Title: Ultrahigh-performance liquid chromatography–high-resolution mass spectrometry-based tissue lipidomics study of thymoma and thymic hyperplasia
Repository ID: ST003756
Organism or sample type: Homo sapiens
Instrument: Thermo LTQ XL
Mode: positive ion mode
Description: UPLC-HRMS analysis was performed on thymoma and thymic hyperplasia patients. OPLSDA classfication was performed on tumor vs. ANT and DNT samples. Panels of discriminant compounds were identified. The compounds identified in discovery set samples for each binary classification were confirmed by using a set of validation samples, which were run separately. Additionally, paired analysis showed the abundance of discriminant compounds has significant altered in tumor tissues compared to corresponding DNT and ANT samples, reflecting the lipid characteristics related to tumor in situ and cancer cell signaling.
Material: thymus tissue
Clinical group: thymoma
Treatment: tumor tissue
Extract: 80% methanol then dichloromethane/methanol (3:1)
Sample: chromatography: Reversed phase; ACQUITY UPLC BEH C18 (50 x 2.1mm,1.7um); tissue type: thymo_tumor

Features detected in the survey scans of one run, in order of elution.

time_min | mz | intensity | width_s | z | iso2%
5.95 | 540.513 | 1.2e4 | 13 | 1 | -
5.97 | 103.111 | 2.3e4 | 30 | - | -
5.98 | 790.534 | 5.2e4 | 10 | 1 | 13
5.98 | 784.510 | 2.8e4 | 14 | 1 | -
5.98 | 800.540 | 2.5e4 | 10 | 1 | -
5.98 | 196.854 | 1.7e4 | 9 | - | -
5.98 | 880.589 | 1.2e4 | 8 | 1 | -
6.00 | 858.598 | 7.9e4 | 10 | 1 | 14
6.00 | 810.525 | 4.9e4 | 13 | 1 | -
6.00 | 624.415 | 1.8e4 | 11 | 1 | -
6.00 | 704.580 | 1.3e4 | 26 | - | -
6.00 | 835.530 | 1.1e4 | 14 | - | -
6.01 | 652.447 | 4.5e4 | 8 | 1 | 7
6.01 | 928.587 | 3.6e4 | 19 | 1 | -
6.01 | 171.149 | 2.6e4 | 44 | - | -
6.01 | 540.551 | 1.4e4 | 12 | 1 | -
6.01 | 566.548 | 1.2e4 | 12 | 1 | -
6.05 | 718.537 | 1.1e5 | 19 | 1 | 6
6.05 | 279.159 | 5.0e4 | 40 | - | -
6.05 | 740.557 | 2.3e4 | 11 | 1 | -
6.06 | 429.404 | 4.4e4 | 18 | 1 | -
6.08 | 540.157 | 1.3e4 | 10 | - | -
6.09 | 814.556 | 1.9e4 | 10 | 1 | -
6.09 | 782.534 | 1.6e4 | 6 | - | -
6.11 | 766.573 | 5.0e4 | 13 | - | -
6.11 | 822.597 | 3.2e4 | 12 | 1 | 14
6.11 | 739.507 | 1.1e4 | 12 | - | -
6.13 | 886.576 | 1.5e4 | 12 | 1 | -
6.14 | 631.494 | 3.8e4 | 8 | 1 | -
6.16 | 767.576 | 2.1e4 | 14 | - | -
6.16 | 586.436 | 1.8e4 | 9 | 1 | -
6.17 | 756.529 | 1.2e4 | 17 | 1 | -
6.17 | 756.589 | 1.2e4 | 10 | 1 | -
6.21 | 760.510 | 2.5e4 | 14 | 1 | 16
6.22 | 309.315 | 6.7e4 | 10 | 1 | -
6.22 | 790.573 | 1.8e4 | 9 | 1 | -
6.25 | 842.586 | 2.9e4 | 20 | 1 | 17
6.27 | 806.597 | 1.2e5 | 13 | 1 | -
6.27 | 808.545 | 5.2e4 | 10 | 1 | -
6.27 | 806.503 | 3.7e4 | 8 | 1 | 28
6.27 | 810.607 | 2.4e4 | 7 | - | -
6.27 | 806.444 | 1.9e4 | 13 | 3 | -
6.27 | 806.350 | 1.3e4 | 9 | 3 | -
6.27 | 808.662 | 1.2e4 | 11 | 1 | -
6.29 | 807.649 | 2.9e4 | 7 | 1 | 21
6.29 | 810.564 | 1.7e4 | 9 | - | -
6.29 | 201.895 | 1.6e4 | 12 | 2 | -
6.29 | 806.868 | 1.4e4 | 6 | - | -
6.29 | 806.280 | 1.4e4 | 10 | 2 | -
6.29 | 807.700 | 1.4e4 | 8 | - | -
6.29 | 923.537 | 1.3e4 | 13 | - | -
6.30 | 828.547 | 3.5e4 | 12 | 1 | -
6.30 | 201.645 | 2.7e4 | 13 | - | -
6.30 | 807.480 | 1.4e4 | 11 | 1 | -
6.30 | 201.770 | 1.2e4 | 9 | - | -
6.30 | 806.298 | 1.2e4 | 7 | 2 | -
6.32 | 807.623 | 3.5e4 | 9 | 1 | -
6.32 | 196.852 | 2.3e4 | 25 | - | -
6.32 | 807.508 | 2.1e4 | 11 | 1 | 33
6.32 | 820.581 | 1.3e4 | 24 | 1 | -
6.32 | 810.568 | 1.3e4 | 6 | - | -
6.32 | 806.235 | 1.2e4 | 8 | 2 | -
6.33 | 806.520 | 4.6e4 | 13 | 1 | 25
6.33 | 806.631 | 3.8e4 | 10 | 1 | 44
6.33 | 806.671 | 2.3e4 | 7 | 1 | -
6.33 | 806.462 | 2.2e4 | 9 | 1 | -
6.33 | 806.426 | 1.6e4 | 12 | 2 | -
6.35 | 790.538 | 5.8e4 | 9 | 1 | 12
6.35 | 806.655 | 3.4e4 | 11 | 1 | -
6.35 | 196.855 | 2.1e4 | 9 | - | -
6.35 | 807.671 | 1.4e4 | 12 | - | -
6.35 | 806.358 | 1.3e4 | 10 | 2 | -
6.35 | 806.385 | 1.2e4 | 13 | 3 | -
6.36 | 807.549 | 5.9e4 | 11 | 1 | -
6.36 | 764.541 | 4.7e4 | 11 | 1 | -
6.36 | 806.492 | 4.3e4 | 10 | 1 | 28
6.36 | 833.613 | 2.6e4 | 9 | - | -
6.36 | 786.527 | 1.9e4 | 13 | 1 | -
6.36 | 530.491 | 1.6e4 | 10 | - | -
6.38 | 806.642 | 5.0e4 | 12 | 1 | -
6.38 | 922.534 | 2.3e4 | 13 | - | -
6.39 | 808.621 | 1.6e4 | 5 | - | -
6.39 | 833.550 | 1.5e4 | 11 | - | -
6.39 | 806.450 | 1.5e4 | 4 | - | -
6.39 | 198.733 | 1.5e4 | 14 | - | -
6.39 | 806.467 | 1.4e4 | 7 | - | -
6.41 | 790.556 | 3.7e4 | 8 | - | -
6.42 | 832.656 | 1.1e4 | 6 | - | -
6.44 | 1024.674 | 1.7e4 | 9 | - | -
6.44 | 832.668 | 1.1e4 | 9 | 1 | -
6.46 | 884.612 | 3.0e4 | 10 | 1 | 12
6.47 | 429.404 | 3.1e4 | 9 | - | -
6.47 | 145.169 | 2.6e4 | 12 | - | -
6.47 | 436.340 | 1.6e4 | 12 | 1 | -
6.49 | 555.544 | 2.7e4 | 6 | 1 | -
6.49 | 818.602 | 1.4e4 | 9 | 1 | 19
6.50 | 602.564 | 3.6e4 | 11 | 1 | 11
6.50 | 904.587 | 3.0e4 | 12 | 1 | 24
6.50 | 292.299 | 1.2e4 | 7 | - | -
6.52 | 750.561 | 1.5e4 | 10 | - | -
6.54 | 704.537 | 2.3e4 | 3 | - | -
6.55 | 774.539 | 2.3e4 | 14 | - | -
6.55 | 726.556 | 2.2e4 | 14 | - | -
6.57 | 704.661 | 1.6e4 | 14 | - | -
6.58 | 703.617 | 1.1e5 | 14 | 1 | -
6.58 | 703.514 | 7.3e4 | 11 | 1 | -
6.58 | 766.572 | 4.3e4 | 13 | - | -
6.58 | 716.050 | 3.2e4 | 11 | 2 | -
6.58 | 704.515 | 2.9e4 | 13 | - | -
6.58 | 685.564 | 1.7e4 | 16 | 1 | -
6.58 | 703.847 | 1.7e4 | 14 | 1 | -
6.58 | 707.573 | 1.6e4 | 7 | - | -
6.58 | 703.876 | 1.4e4 | 10 | 2 | -
6.58 | 703.296 | 1.3e4 | 12 | 2 | -
6.58 | 704.731 | 1.2e4 | 10 | - | -
6.58 | 706.486 | 1.2e4 | 9 | - | -
6.58 | 703.157 | 1.2e4 | 8 | 1 | -
6.60 | 725.553 | 5.7e4 | 13 | - | -
6.60 | 773.536 | 4.8e4 | 14 | - | -
6.60 | 703.671 | 3.6e4 | 6 | 1 | -
6.60 | 703.465 | 3.6e4 | 13 | 1 | -
6.60 | 706.506 | 2.7e4 | 10 | 1 | -
6.60 | 709.542 | 2.5e4 | 14 | - | -
6.60 | 704.469 | 1.5e4 | 14 | - | -
6.60 | 703.990 | 1.3e4 | 6 | 1 | -
6.60 | 703.311 | 1.2e4 | 14 | - | -
6.61 | 704.541 | 8.1e4 | 12 | 1 | -
6.61 | 703.500 | 4.3e4 | 13 | 1 | -
6.61 | 703.713 | 2.6e4 | 15 | 1 | -
6.61 | 1067.335 | 2.0e4 | 9 | 1 | -
6.61 | 184.073 | 1.5e4 | 12 | - | -
6.61 | 706.476 | 1.3e4 | 10 | - | -
6.61 | 704.045 | 1.2e4 | 5 | 3 | -
6.61 | 703.269 | 1.1e4 | 6 | - | -
6.63 | 704.599 | 1.0e5 | 14 | 1 | 41
6.63 | 708.556 | 2.4e4 | 10 | 1 | 24
6.63 | 176.021 | 2.2e4 | 11 | - | -
6.63 | 703.333 | 1.7e4 | 9 | 2 | -
6.63 | 703.832 | 1.5e4 | 10 | 2 | -
6.63 | 703.247 | 1.4e4 | 7 | - | -
6.63 | 704.000 | 1.2e4 | 9 | 3 | -
6.63 | 703.280 | 1.1e4 | 10 | - | -
6.64 | 156.241 | 3.2e4 | 6 | - | -
6.64 | 156.352 | 2.3e4 | 6 | - | -
6.64 | 703.347 | 1.8e4 | 10 | 3 | -
6.64 | 703.305 | 1.6e4 | 9 | 2 | -
6.64 | 703.893 | 1.5e4 | 8 | - | -
6.64 | 703.289 | 1.3e4 | 11 | 2 | -
6.64 | 703.952 | 1.2e4 | 9 | 3 | -
6.64 | 1066.852 | 1.2e4 | 7 | - | -
6.64 | 704.052 | 1.1e4 | 6 | 3 | -
6.64 | 703.203 | 1.1e4 | 8 | - | -
6.66 | 715.549 | 4.3e4 | 12 | - | -
6.66 | 175.896 | 3.8e4 | 16 | 2 | -
6.66 | 1066.833 | 1.9e4 | 11 | - | -
6.66 | 176.146 | 1.6e4 | 16 | - | -
6.66 | 703.341 | 1.5e4 | 13 | 2 | -
6.66 | 703.318 | 1.3e4 | 12 | 2 | -
6.68 | 703.484 | 4.1e4 | 15 | 1 | 26
6.68 | 196.857 | 2.5e4 | 5 | - | -
6.68 | 703.433 | 2.1e4 | 14 | 3 | -
6.68 | 607.612 | 2.0e4 | 10 | - | -
6.68 | 776.577 | 1.7e4 | 8 | 1 | -
6.68 | 273.493 | 1.6e4 | 8 | - | -
6.68 | 704.121 | 1.2e4 | 5 | 3 | -
6.69 | 703.644 | 5.1e4 | 14 | 1 | -
6.69 | 703.502 | 4.4e4 | 7 | - | -
6.69 | 703.676 | 3.5e4 | 16 | 1 | -
6.69 | 703.389 | 2.0e4 | 13 | 2 | -
6.69 | 703.760 | 2.0e4 | 13 | - | -
6.69 | 706.559 | 1.9e4 | 12 | - | -
6.69 | 705.529 | 1.6e4 | 12 | - | -
6.69 | 703.327 | 1.5e4 | 11 | 2 | -
6.69 | 706.493 | 1.5e4 | 4 | - | -
6.69 | 703.921 | 1.5e4 | 11 | - | -
6.71 | 704.551 | 7.0e4 | 8 | - | -
6.71 | 703.374 | 2.1e4 | 11 | 2 | -
6.71 | 703.854 | 1.5e4 | 12 | 2 | -
6.71 | 703.901 | 1.2e4 | 10 | 3 | -
6.72 | 703.456 | 3.0e4 | 15 | - | -
6.72 | 703.692 | 2.9e4 | 14 | 1 | 20
6.72 | 703.473 | 2.2e4 | 4 | 3 | -
6.72 | 703.361 | 1.7e4 | 11 | 3 | -
6.72 | 705.615 | 1.3e4 | 8 | - | -
6.72 | 797.585 | 1.1e4 | 12 | - | -
6.74 | 782.425 | 3.0e4 | 5 | - | -
6.74 | 755.051 | 2.2e4 | 8 | 2 | -
6.74 | 768.590 | 1.7e4 | 21 | - | -
6.74 | 732.473 | 1.4e4 | 8 | - | -
6.75 | 862.621 | 1.0e5 | 12 | 1 | 19
6.75 | 732.521 | 5.4e4 | 12 | - | -
6.75 | 196.854 | 4.3e4 | 9 | - | -
6.75 | 185.376 | 2.0e4 | 8 | - | -
6.75 | 185.512 | 1.1e4 | 7 | - | -
6.77 | 783.741 | 1.9e4 | 4 | - | -
6.77 | 783.888 | 1.5e4 | 15 | - | -
6.78 | 782.794 | 2.9e4 | 9 | 2 | -
6.78 | 818.601 | 2.7e4 | 15 | 1 | -
6.78 | 782.220 | 2.5e4 | 5 | 2 | -
6.78 | 782.879 | 2.5e4 | 9 | 2 | -
6.78 | 782.263 | 2.3e4 | 14 | 1 | -
6.78 | 782.242 | 1.5e4 | 15 | - | -
6.78 | 782.090 | 1.5e4 | 12 | - | -
6.78 | 783.442 | 1.5e4 | 6 | 3 | -
6.78 | 783.050 | 1.4e4 | 7 | 3 | -
6.78 | 782.100 | 1.4e4 | 11 | - | -
6.78 | 782.058 | 1.4e4 | 4 | 3 | -
6.78 | 783.039 | 1.3e4 | 9 | 3 | -
6.78 | 196.146 | 1.3e4 | 13 | - | -
6.78 | 812.539 | 1.1e4 | 10 | 1 | -
6.79 | 782.653 | 9.8e4 | 14 | 1 | 24
6.79 | 782.490 | 7.8e4 | 5 | - | -
6.79 | 782.473 | 7.3e4 | 14 | 1 | -
6.79 | 173.795 | 5.3e4 | 3 | - | -
6.79 | 783.694 | 3.3e4 | 16 | - | -
6.79 | 782.230 | 2.5e4 | 9 | 2 | -
6.79 | 198.740 | 2.0e4 | 10 | - | -
6.79 | 782.122 | 1.7e4 | 6 | 1 | -
6.79 | 782.155 | 1.6e4 | 13 | - | -
6.79 | 782.927 | 1.6e4 | 16 | 3 | -
6.79 | 783.874 | 1.3e4 | 6 | - | -
6.79 | 784.800 | 1.3e4 | 10 | - | -
6.79 | 783.827 | 1.3e4 | 11 | 2 | -
6.79 | 784.888 | 1.2e4 | 4 | - | -
6.79 | 785.328 | 1.2e4 | 8 | - | -
6.79 | 783.908 | 1.2e4 | 11 | - | -
6.81 | 782.272 | 3.8e4 | 7 | 2 | -
6.81 | 732.511 | 3.6e4 | 7 | - | -
6.81 | 782.318 | 2.3e4 | 13 | 2 | -
6.81 | 781.573 | 2.1e4 | 10 | 2 | -
6.81 | 782.191 | 2.0e4 | 11 | 1 | -
6.81 | 805.551 | 1.8e4 | 10 | - | -
6.81 | 783.073 | 1.8e4 | 7 | - | -
6.81 | 782.907 | 1.8e4 | 11 | 1 | -
6.81 | 784.783 | 1.6e4 | 7 | - | -
6.81 | 782.109 | 1.4e4 | 12 | - | -
6.81 | 776.253 | 1.3e4 | 15 | - | -
6.81 | 785.436 | 1.3e4 | 12 | - | -
6.81 | 783.169 | 1.2e4 | 8 | - | -
6.81 | 782.047 | 1.2e4 | 12 | 3 | -
6.81 | 785.013 | 1.1e4 | 9 | - | -
6.82 | 173.907 | 7.5e4 | 6 | - | -
6.82 | 783.652 | 5.1e4 | 13 | 1 | -
6.82 | 783.703 | 3.9e4 | 8 | 1 | -
6.82 | 783.732 | 3.3e4 | 13 | - | -
6.82 | 273.493 | 3.1e4 | 9 | - | -
6.82 | 782.295 | 2.3e4 | 11 | 1 | -
6.82 | 782.252 | 2.2e4 | 11 | - | -
6.82 | 782.954 | 2.1e4 | 10 | - | -
6.82 | 782.941 | 2.0e4 | 11 | - | -
6.82 | 783.955 | 1.9e4 | 7 | - | -
6.82 | 783.253 | 1.8e4 | 7 | 2 | -
6.82 | 784.962 | 1.7e4 | 10 | - | -
6.82 | 782.981 | 1.7e4 | 8 | - | -
6.82 | 783.842 | 1.6e4 | 13 | 1 | -
6.82 | 782.065 | 1.6e4 | 17 | - | -
6.82 | 787.580 | 1.6e4 | 13 | - | -
6.82 | 748.526 | 1.5e4 | 16 | - | -
6.82 | 783.974 | 1.5e4 | 8 | 1 | -
6.82 | 783.001 | 1.5e4 | 6 | 1 | 69
6.82 | 785.543 | 1.4e4 | 6 | - | -
6.82 | 782.036 | 1.3e4 | 11 | 3 | -
6.82 | 788.966 | 1.2e4 | 17 | - | -
6.84 | 784.553 | 7.2e4 | 12 | - | -
6.84 | 783.483 | 4.7e4 | 11 | - | -
6.84 | 785.596 | 4.6e4 | 11 | 1 | -
6.84 | 195.770 | 3.7e4 | 11 | - | -
6.84 | 782.285 | 2.9e4 | 11 | 2 | -
6.84 | 782.853 | 2.6e4 | 13 | 2 | -
6.84 | 782.898 | 2.0e4 | 4 | 2 | -
6.84 | 734.579 | 1.6e4 | 8 | - | -
6.84 | 783.386 | 1.5e4 | 12 | 3 | -
6.84 | 782.969 | 1.4e4 | 11 | 3 | -
6.84 | 783.086 | 1.4e4 | 16 | 3 | -
6.84 | 174.017 | 1.3e4 | 8 | - | -
6.84 | 782.173 | 1.3e4 | 8 | - | -
6.84 | 782.026 | 1.2e4 | 12 | 3 | -
6.85 | 782.501 | 1.1e5 | 12 | 1 | 15
6.85 | 782.666 | 8.9e4 | 14 | 1 | -
6.85 | 782.676 | 7.6e4 | 9 | 1 | 21
6.85 | 782.458 | 7.1e4 | 16 | 1 | -
6.85 | 782.414 | 6.0e4 | 10 | 1 | -
6.85 | 782.815 | 2.6e4 | 11 | 2 | -
6.85 | 782.992 | 2.4e4 | 11 | - | -
6.85 | 782.864 | 2.3e4 | 12 | 2 | -
6.85 | 785.117 | 2.2e4 | 15 | 1 | -
6.85 | 782.194 | 1.7e4 | 7 | - | -
6.85 | 782.179 | 1.6e4 | 10 | - | -
6.85 | 817.548 | 1.4e4 | 4 | 2 | -
6.85 | 783.877 | 1.3e4 | 5 | - | -
6.85 | 783.929 | 1.2e4 | 12 | - | -
6.87 | 782.643 | 9.7e4 | 17 | 1 | 16
6.87 | 195.645 | 6.9e4 | 17 | - | -
6.87 | 783.669 | 4.1e4 | 12 | - | -
6.87 | 195.895 | 3.1e4 | 17 | - | -
6.87 | 782.135 | 1.5e4 | 11 | - | -
6.87 | 241.418 | 1.2e4 | 9 | - | -
6.88 | 782.449 | 6.5e4 | 11 | 1 | -
6.88 | 782.401 | 6.2e4 | 8 | 3 | -
6.88 | 782.436 | 5.7e4 | 4 | - | -
6.88 | 196.855 | 5.7e4 | 9 | - | -
6.88 | 808.504 | 4.1e4 | 12 | - | -
6.88 | 198.736 | 3.7e4 | 11 | - | -
6.88 | 804.547 | 3.3e4 | 18 | - | -
6.88 | 782.340 | 3.3e4 | 14 | 3 | -
6.88 | 783.451 | 2.8e4 | 13 | - | -
6.88 | 783.405 | 2.7e4 | 11 | - | -
6.88 | 794.940 | 2.5e4 | 11 | - | -
6.88 | 429.184 | 2.3e4 | 27 | - | -
6.88 | 898.534 | 2.1e4 | 16 | 1 | -
6.88 | 782.205 | 1.9e4 | 10 | - | -
6.88 | 782.833 | 1.6e4 | 8 | 2 | -
6.88 | 783.963 | 1.4e4 | 7 | - | -
6.88 | 623.472 | 1.4e4 | 15 | - | -
6.88 | 784.989 | 1.3e4 | 9 | - | -
6.88 | 176.797 | 1.2e4 | 9 | - | -
6.90 | 732.522 | 7.6e4 | 15 | - | -
6.90 | 822.596 | 5.5e4 | 12 | 1 | 17
6.90 | 782.749 | 4.8e4 | 11 | - | -
6.90 | 782.846 | 2.7e4 | 14 | 1 | -
6.90 | 733.580 | 2.7e4 | 13 | - | -
6.90 | 782.301 | 2.4e4 | 10 | 2 | -
6.90 | 884.612 | 2.3e4 | 13 | - | -
6.90 | 618.024 | 1.6e4 | 24 | - | -
6.90 | 965.659 | 1.5e4 | 27 | - | -
6.90 | 537.164 | 1.4e4 | 7 | - | -
6.90 | 315.321 | 1.3e4 | 13 | - | -
6.90 | 783.243 | 1.2e4 | 11 | - | -
6.90 | 176.685 | 1.2e4 | 10 | - | -
6.91 | 782.506 | 1.0e5 | 8 | 1 | -
6.91 | 808.517 | 5.8e4 | 8 | 1 | -
6.91 | 808.528 | 5.3e4 | 16 | 1 | -
6.91 | 808.483 | 3.0e4 | 10 | - | -
6.91 | 782.774 | 2.9e4 | 18 | 1 | -
6.91 | 758.550 | 2.5e4 | 5 | - | -
6.91 | 198.857 | 2.3e4 | 12 | - | -
6.91 | 808.731 | 2.1e4 | 12 | - | -
6.91 | 198.979 | 1.4e4 | 11 | - | -
6.91 | 196.935 | 1.2e4 | 19 | - | -
6.93 | 811.609 | 2.8e4 | 9 | - | -
6.93 | 792.571 | 2.4e4 | 15 | 1 | -
6.93 | 198.731 | 2.1e4 | 23 | - | -
6.93 | 202.399 | 1.7e4 | 13 | - | -
6.93 | 783.216 | 1.6e4 | 10 | 2 | -
6.93 | 782.214 | 1.5e4 | 14 | - | -
6.93 | 198.728 | 1.5e4 | 11 | - | -
6.94 | 782.642 | 9.6e4 | 4 | - | -
6.94 | 809.543 | 4.6e4 | 13 | - | -
6.94 | 202.148 | 3.5e4 | 14 | - | -
6.94 | 732.620 | 3.1e4 | 12 | - | -
6.94 | 809.687 | 2.0e4 | 9 | - | -
6.94 | 885.617 | 1.6e4 | 12 | - | -
6.94 | 733.495 | 1.4e4 | 10 | - | -
6.94 | 732.433 | 1.4e4 | 7 | - | -
6.96 | 732.476 | 2.0e4 | 12 | - | -
6.96 | 732.658 | 1.6e4 | 11 | - | -
6.96 | 808.336 | 1.5e4 | 5 | 3 | -
6.96 | 812.540 | 1.3e4 | 12 | - | -
6.97 | 196.859 | 3.8e4 | 3 | - | -
6.97 | 733.525 | 3.7e4 | 15 | 1 | -
6.97 | 808.688 | 3.3e4 | 11 | 1 | -
6.97 | 808.457 | 2.1e4 | 17 | - | -
6.97 | 733.510 | 1.7e4 | 9 | - | -
6.97 | 733.601 | 1.2e4 | 12 | - | -
6.99 | 808.646 | 5.5e4 | 11 | 1 | -
6.99 | 198.734 | 2.8e4 | 22 | - | -
6.99 | 808.475 | 2.8e4 | 14 | - | -
6.99 | 754.573 | 2.5e4 | 6 | 1 | -
6.99 | 183.141 | 2.0e4 | 12 | - | -
6.99 | 830.565 | 1.8e4 | 10 | 1 | -
6.99 | 755.606 | 1.3e4 | 12 | - | -
6.99 | 766.539 | 1.2e4 | 8 | - | -
7.00 | 808.379 | 1.4e4 | 7 | 3 | -
7.00 | 742.573 | 1.3e4 | 15 | - | -
7.00 | 174.160 | 1.2e4 | 9 | - | -
7.02 | 790.571 | 1.1e5 | 9 | 1 | -
7.02 | 928.587 | 1.1e5 | 9 | 1 | 14
7.02 | 904.586 | 5.3e4 | 10 | 1 | -
7.02 | 732.612 | 3.2e4 | 5 | 1 | -
7.02 | 888.594 | 2.5e4 | 11 | 1 | -
7.02 | 754.535 | 1.5e4 | 12 | - | -
7.03 | 732.502 | 2.5e4 | 14 | - | -
7.05 | 102.127 | 7.2e4 | 12 | - | -
7.05 | 732.641 | 2.6e4 | 8 | - | -
7.05 | 816.550 | 2.4e4 | 12 | 1 | -
7.05 | 732.463 | 1.7e4 | 12 | - | -
7.05 | 780.588 | 1.7e4 | 6 | 1 | -
7.06 | 198.742 | 2.0e4 | 12 | - | -
7.06 | 186.350 | 1.2e4 | 4 | - | -
7.08 | 759.499 | 6.4e4 | 10 | - | -
7.08 | 759.735 | 2.3e4 | 4 | - | -
7.08 | 816.585 | 1.3e4 | 5 | - | -
7.08 | 846.539 | 1.2e4 | 23 | - | -
7.09 | 759.527 | 8.0e4 | 16 | - | -
7.09 | 1172.834 | 1.8e4 | 12 | - | -
7.09 | 760.685 | 1.4e4 | 9 | - | -
7.11 | 758.393 | 3.7e4 | 19 | - | -
7.11 | 758.270 | 2.9e4 | 18 | - | -
7.11 | 758.827 | 2.8e4 | 10 | 2 | -
7.11 | 759.771 | 2.2e4 | 18 | - | -
